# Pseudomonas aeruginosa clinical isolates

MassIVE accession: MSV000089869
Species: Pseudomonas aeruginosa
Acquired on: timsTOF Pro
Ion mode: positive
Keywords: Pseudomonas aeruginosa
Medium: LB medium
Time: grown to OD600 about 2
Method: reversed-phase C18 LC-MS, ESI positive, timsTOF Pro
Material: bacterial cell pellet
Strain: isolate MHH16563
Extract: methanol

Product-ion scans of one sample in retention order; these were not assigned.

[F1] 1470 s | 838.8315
strong (>30%): 90.977 158.965 226.952 362.925
medium (5-30%): 176.066 227.955 228.956 294.944 430.911 498.904 836.570 837.074
weak (<5%): 57.069 81.030 101.073 164.105 201.049 258.959 296.991 416.194 754.713 837.224

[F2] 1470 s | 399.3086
strong (>30%): 399.308
medium (5-30%): 67.053 73.027 81.018 85.099 94.027 98.105 189.047 193.104 194.112 315.157
weak (<5%): 69.044 97.100 132.078 165.113 191.078 231.085 287.086 301.173 311.293

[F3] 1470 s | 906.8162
strong (>30%): 90.977 158.964 226.951
medium (5-30%): 144.080 156.956 201.012 294.942 362.929 413.218 430.913 496.893 498.895 566.885 566.899
weak (<5%): 209.017 219.026 226.990 233.093 270.185 298.022 904.581 904.771

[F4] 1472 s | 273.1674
strong (>30%): 273.167
medium (5-30%): 60.080 111.045 133.961 143.063 147.005 156.079 159.067 172.075 172.988 186.057 230.140
weak (<5%): 227.130

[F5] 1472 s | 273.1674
strong (>30%): 273.167
medium (5-30%): 62.927 77.040 80.947 95.086 103.954 120.046 138.067 159.071 160.079 172.077 190.991 243.104

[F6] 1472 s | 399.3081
strong (>30%): 399.308
medium (5-30%): 81.019 94.025 101.072 165.113 194.114 198.131
weak (<5%): 122.061 123.066 136.074 150.090 157.090 163.085 166.114 171.104 180.090 184.116 236.127 241.042 262.138 321.242 357.340

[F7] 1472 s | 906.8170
strong (>30%): 90.977 158.963 226.952 430.915
medium (5-30%): 80.946 120.002 146.098 162.051 163.147 174.127 224.944 267.977 294.936 324.170 362.926 369.891 403.181 430.985 434.986 498.901
weak (<5%): 431.925 725.852

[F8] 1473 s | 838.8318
strong (>30%): 90.977 226.952
medium (5-30%): 156.954 158.964 227.955 294.937 321.127 362.928 382.210 387.186 428.902 430.913 431.910 836.806 837.085
weak (<5%): 124.048 160.965 168.078 303.183 357.237 566.896 727.635

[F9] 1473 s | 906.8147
strong (>30%): 90.977 226.952 430.914
medium (5-30%): 126.975 156.954 158.965 174.113 199.133 216.173 294.940 362.927 363.929 380.900 397.266 431.918 432.923 498.902 566.889 634.872 777.513 849.598 873.582

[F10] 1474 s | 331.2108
strong (>30%): 331.213
medium (5-30%): 62.982 108.089 167.073 230.114 235.091 246.130 285.136 299.148 300.160 315.190
weak (<5%): 134.094 158.096 301.172

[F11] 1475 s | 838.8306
strong (>30%): 90.977 226.953 362.925 430.915
medium (5-30%): 158.964 174.128 292.926 294.940 498.899 836.562
weak (<5%): 101.072 162.050 175.134 184.119 274.185 335.266 355.218 424.280 496.239 814.580 830.044 837.081

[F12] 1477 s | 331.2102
strong (>30%): 331.211
medium (5-30%): 109.041 134.099 143.073 157.086 158.095 170.098 171.105 208.116 210.128 218.059 258.128 278.193 299.153 300.161 301.170
weak (<5%): 183.085

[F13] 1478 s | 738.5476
strong (>30%): 738.552
medium (5-30%): 81.029 90.978 158.963 226.953
weak (<5%): 135.077 138.090 174.129 220.029 243.050 264.069 281.107 350.163 371.252 445.277 447.289 498.898 566.889 603.380 719.525 736.633 736.664

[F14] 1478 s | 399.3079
strong (>30%): 399.309
medium (5-30%): 81.017 94.026 95.010 96.089 101.072 128.955 196.117 210.112
weak (<5%): 108.037 123.064 150.089 174.137 194.113 201.146 214.157 231.100 246.085 252.125 258.160 333.168 340.191

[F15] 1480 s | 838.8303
strong (>30%): 90.977 226.952 362.926 430.915
medium (5-30%): 117.092 158.965 162.056 174.130 294.942 388.201 431.915 498.903 836.791
weak (<5%): 60.080 83.086 156.954 163.149 164.919 260.164 340.196 805.107 836.566

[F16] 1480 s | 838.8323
strong (>30%): 90.977 158.965 226.952 362.927 430.913
medium (5-30%): 132.986 133.085 156.955 174.127 227.956 294.940 364.293 387.190 498.901 705.478
weak (<5%): 160.975 201.084 292.932 366.904 414.407 836.240 837.087

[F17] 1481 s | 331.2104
strong (>30%): 331.211
medium (5-30%): 59.065 98.985 107.088 142.123 146.059 172.105 173.114 191.073 194.112 212.243 218.190 286.148 292.147 301.172 315.200
weak (<5%): 153.069 300.160 315.365 317.204

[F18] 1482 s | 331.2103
strong (>30%): 331.212
medium (5-30%): 57.069 158.097 171.104 184.113 194.113 260.148 275.161 299.153 315.181 316.190
weak (<5%): 142.074 158.966 263.125 265.162 274.149 301.165

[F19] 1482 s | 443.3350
strong (>30%): 443.335
medium (5-30%): 83.084 101.071 246.128 401.299
weak (<5%): 157.971 173.010 266.192 413.280

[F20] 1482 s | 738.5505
strong (>30%): 738.554
medium (5-30%): 90.976 99.118 101.072 113.134 129.988 158.965 188.029 203.066 226.948 231.095 261.145 343.221 362.930 442.311 703.011 736.669 736.760
weak (<5%): 158.124 263.089 374.195 601.960

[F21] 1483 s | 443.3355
strong (>30%): 443.336
medium (5-30%): 69.045 83.087 100.122 104.993 158.967 220.109 238.959 240.059 308.124 314.181 317.207 330.154 383.161 392.184 414.813
weak (<5%): 174.125 317.081 354.224 369.228

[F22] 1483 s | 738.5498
strong (>30%): 738.552
medium (5-30%): 90.976 133.101 158.965 168.180 195.056 195.996 226.951 233.177 283.326 363.242 399.297 467.280 634.872 736.689
weak (<5%): 141.090 161.974 215.066 353.063 505.334 671.481 736.663

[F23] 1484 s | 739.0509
strong (>30%): 739.050
medium (5-30%): 84.089 90.978 101.074 158.966 177.071 226.950 368.198 430.909 469.929 566.886 673.657 720.694 737.492
weak (<5%): 128.961 263.088 287.087 330.188 332.160 520.306 672.501 704.189

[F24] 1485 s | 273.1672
strong (>30%): 273.167
medium (5-30%): 159.068 172.076
weak (<5%): 137.131

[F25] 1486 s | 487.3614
strong (>30%): 487.360
medium (5-30%): 80.947 81.017 90.977 101.070 150.089 158.963 165.112 170.094 194.115 195.119 210.110 216.923 220.113 262.151 363.188 485.317
weak (<5%): 142.080 166.115 215.144 232.094 284.993

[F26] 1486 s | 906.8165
strong (>30%): 90.977 226.952 362.927
medium (5-30%): 158.965 247.020 294.940 430.910 498.906
weak (<5%): 101.071 132.081 156.958 174.129 175.130 187.037 292.927 305.259 346.026 371.167 384.165 516.288 607.328 705.473

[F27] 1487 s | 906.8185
strong (>30%): 90.977 226.953
medium (5-30%): 101.073 142.937 156.954 158.964 161.096 174.128 180.983 294.937 361.922 362.910 362.928 430.916 841.561
weak (<5%): 176.063 231.083 311.331 498.899 519.265 566.882 759.313

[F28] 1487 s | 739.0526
strong (>30%): 739.050
medium (5-30%): 90.980 101.074 119.006 129.988 139.147 147.005 148.006 158.965 164.026 203.127 222.096 301.168 347.180 351.181 362.927 411.367 430.913 469.925 537.911 695.398 737.493

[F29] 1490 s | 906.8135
strong (>30%): 90.976 158.963 226.952 362.927 430.916
medium (5-30%): 101.071 117.090 128.953 129.986 132.987 134.097 174.129 179.070 221.066 224.938 371.254 403.181 423.159 705.133 841.910 873.106 904.740

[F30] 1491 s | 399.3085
strong (>30%): 399.308
medium (5-30%): 69.043 81.017 86.106 90.978 94.027 102.130 111.005 128.955 132.081 192.104 194.115 210.111 231.085 231.196 244.060 265.094 265.110
weak (<5%): 137.036 184.109 328.209 385.222

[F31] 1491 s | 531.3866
strong (>30%): 531.388
medium (5-30%): 64.975 90.977 159.099 176.068 189.050 221.118 226.952 261.112 266.103
weak (<5%): 89.060 117.068 142.938 158.966 194.098 225.220 250.156 275.125 310.246 358.258 472.272 528.348

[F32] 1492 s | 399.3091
strong (>30%): 399.308
medium (5-30%): 67.002 75.101 81.017 90.978 94.025 101.072 108.042 158.966 183.100 192.099 194.118 195.142 219.097 229.958 240.047 269.101 284.153 367.153
weak (<5%): 78.975 137.077 171.107

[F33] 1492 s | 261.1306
strong (>30%): 146.061 147.069 161.078 261.131
medium (5-30%): 55.053 90.049 90.976 93.064 97.064 117.061 118.066 160.969 175.065 176.067 194.113 201.197 244.210

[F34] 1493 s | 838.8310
strong (>30%): 90.977 226.952 430.914
medium (5-30%): 150.089 158.964 174.127 198.128 294.941 362.930 498.902
weak (<5%): 57.033 98.918 155.070 164.919 226.998 298.034 301.026 382.138 419.352 500.900 630.598 656.556

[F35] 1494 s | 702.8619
strong (>30%): 90.977 226.952
medium (5-30%): 158.964 294.940 362.928 430.918
weak (<5%): 91.981 133.086 156.958 172.111 174.130 176.067 210.130 223.084 228.174 292.930 298.026 299.121 394.339 416.199 575.392 670.452

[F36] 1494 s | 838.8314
strong (>30%): 90.976 226.951 362.927
medium (5-30%): 158.965 292.928 294.938 360.920 430.915
weak (<5%): 85.102 92.981 121.014 159.970 188.143 196.064 198.130 227.953 247.120 254.069 363.924 452.338 554.465 793.570

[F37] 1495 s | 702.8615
strong (>30%): 90.977 226.951
medium (5-30%): 158.965 362.924
weak (<5%): 59.061 89.062 101.074 118.063 156.956 200.142 212.143 215.164 227.957 292.941 294.940 326.208 377.292 430.915 433.183 700.663 701.156

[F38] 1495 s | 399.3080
strong (>30%): 399.307
medium (5-30%): 81.017 94.027 97.100 99.085 122.061 156.956 166.113 210.110 236.125 246.129 260.124 263.079 263.170 273.150 331.114 355.218 397.330
weak (<5%): 165.116

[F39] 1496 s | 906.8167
strong (>30%): 90.976 226.952
medium (5-30%): 113.132 132.002 158.965 174.130 213.050 224.939 224.947 227.953 232.092 256.218 292.930 294.938 351.186 362.925 417.185 430.917 702.868 739.566 870.630 904.161

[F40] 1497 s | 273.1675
strong (>30%): 273.167
medium (5-30%): 67.021 91.054 93.064 131.048 158.057 159.066 160.072 187.097 216.140 227.121 258.131
weak (<5%): 179.108

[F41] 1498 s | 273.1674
strong (>30%): 273.167
medium (5-30%): 144.044 159.067 175.062
weak (<5%): 62.927 146.060 186.093 206.894 227.023

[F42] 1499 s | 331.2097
strong (>30%): 331.209
medium (5-30%): 73.027 98.983 123.080 131.076 132.080 134.099 158.097 173.135 174.128 208.111 210.126 258.131 273.137 283.121 300.160 315.177

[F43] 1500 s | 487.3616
strong (>30%): 487.361
medium (5-30%): 81.018 90.976 150.089 158.965 165.113 194.117 216.922 217.086 226.953 445.402
weak (<5%): 80.947 95.048 132.987 136.074 174.093 188.108 193.107 210.112 211.113 222.121 348.268

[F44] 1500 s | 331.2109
strong (>30%): 331.209
medium (5-30%): 123.045 128.960 129.055 151.146 152.062 159.098 171.104 185.124 194.114 196.073 239.153 286.141 287.146 299.158
weak (<5%): 155.105 255.118 259.141 270.133 271.097

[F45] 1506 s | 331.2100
strong (>30%): 331.211
medium (5-30%): 76.999 132.987 133.104 146.077 158.098 170.104 194.118 213.151 222.128 258.126 259.131 260.141 285.138 303.225 304.752
weak (<5%): 174.131 246.841 273.104 286.144 300.161 301.171

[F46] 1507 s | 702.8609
strong (>30%): 90.977 226.952
medium (5-30%): 158.966 198.129 294.944 298.029 700.671
weak (<5%): 59.047 59.060 62.981 101.072 171.101 227.952 282.221 283.155 295.939 310.234 362.931 363.928 406.349 498.350 501.426

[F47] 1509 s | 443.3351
strong (>30%): 443.335
medium (5-30%): 59.059 83.084 92.061 119.084 129.988 131.071 171.002 216.086
weak (<5%): 107.087 184.112 221.117 246.127 261.130 262.017 308.129 325.272 331.180 400.298 441.354

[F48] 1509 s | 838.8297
strong (>30%): 90.977 226.952 362.927 430.913
medium (5-30%): 45.032 134.098 148.122 156.955 158.966 174.126 178.998 227.954 268.980 294.937 295.944 342.130 409.325 432.280 491.874 545.367 823.895 836.784

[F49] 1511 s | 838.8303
strong (>30%): 90.977 226.951 362.926
medium (5-30%): 59.048 156.958 158.966 173.109 198.134 225.262 233.206 263.232 294.942 426.936 430.920
weak (<5%): 156.072 164.986 360.918 363.933 626.063 627.559 668.574 837.234

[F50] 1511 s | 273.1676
strong (>30%): 273.167
medium (5-30%): 62.982 128.051 130.068 145.045 159.066 162.989 173.983 215.089 216.163
weak (<5%): 163.057

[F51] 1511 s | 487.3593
strong (>30%): 487.360
medium (5-30%): 80.949 101.074 111.080 124.087 150.090 152.989 160.073 165.113 194.118 210.111 216.922 251.098 447.361
weak (<5%): 90.976 95.033 147.100 215.128 217.077 248.149 282.957 304.208

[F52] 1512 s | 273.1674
strong (>30%): 273.167
medium (5-30%): 92.062 172.078
weak (<5%): 83.010 120.046 121.966 130.063 131.964 144.982 188.072 198.066 198.128 204.048 205.045 231.086 258.125

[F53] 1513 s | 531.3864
strong (>30%): 531.388
medium (5-30%): 64.977 69.071 90.976 162.129 176.068 191.016 248.134 264.173 266.199 296.238 334.251
weak (<5%): 174.127 203.082 226.962 237.156 272.141 306.223 333.245 431.257 458.372 517.315

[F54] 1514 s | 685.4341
strong (>30%): 685.433
medium (5-30%): 57.068 59.047 118.077 134.095 143.090 144.080 158.099 170.972 190.121 218.921 226.950 268.205 293.214 352.303 389.195 412.137 448.397 484.209 556.478 652.476 683.427

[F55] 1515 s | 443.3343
strong (>30%): 443.335
medium (5-30%): 106.998 216.175 226.952 235.119 249.177 308.999 399.146
weak (<5%): 82.945 178.071 238.884 238.950 257.135 289.152 341.018 415.253

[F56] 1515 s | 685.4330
strong (>30%): 685.436
medium (5-30%): 90.976 109.103 132.987 133.086 140.034 140.068 157.101 174.124 200.149 226.950 324.981 490.346 494.471 639.554 643.487 662.008 665.465 667.277 683.495 683.562 683.647

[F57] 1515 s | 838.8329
strong (>30%): 90.977 226.952 430.915
medium (5-30%): 85.101 141.161 158.964 174.129 179.004 184.114 228.955 259.123 293.069 294.937 337.124 362.927 423.369 499.908 553.329 562.375 652.054 836.791
weak (<5%): 372.242

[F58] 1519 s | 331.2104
strong (>30%): 331.210
medium (5-30%): 111.117 116.058 130.065 158.098 184.108 194.114 225.944 258.133 285.135 299.151 300.081 316.189
weak (<5%): 91.054 259.130 301.173

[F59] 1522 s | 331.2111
strong (>30%): 331.211
medium (5-30%): 77.006 98.986 120.989 121.092 129.069 134.097 147.088 156.959 158.097 171.107 184.111 198.127 272.206 273.176 289.141 299.150
weak (<5%): 58.076 88.110 158.112 260.149 285.142

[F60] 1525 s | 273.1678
strong (>30%): 273.170
medium (5-30%): 99.048 101.071 120.044 131.007 144.082 146.059 147.003 159.068 161.095 162.990 170.098 172.073 172.990 176.039 200.109 231.148 232.137 237.186
weak (<5%): 161.190
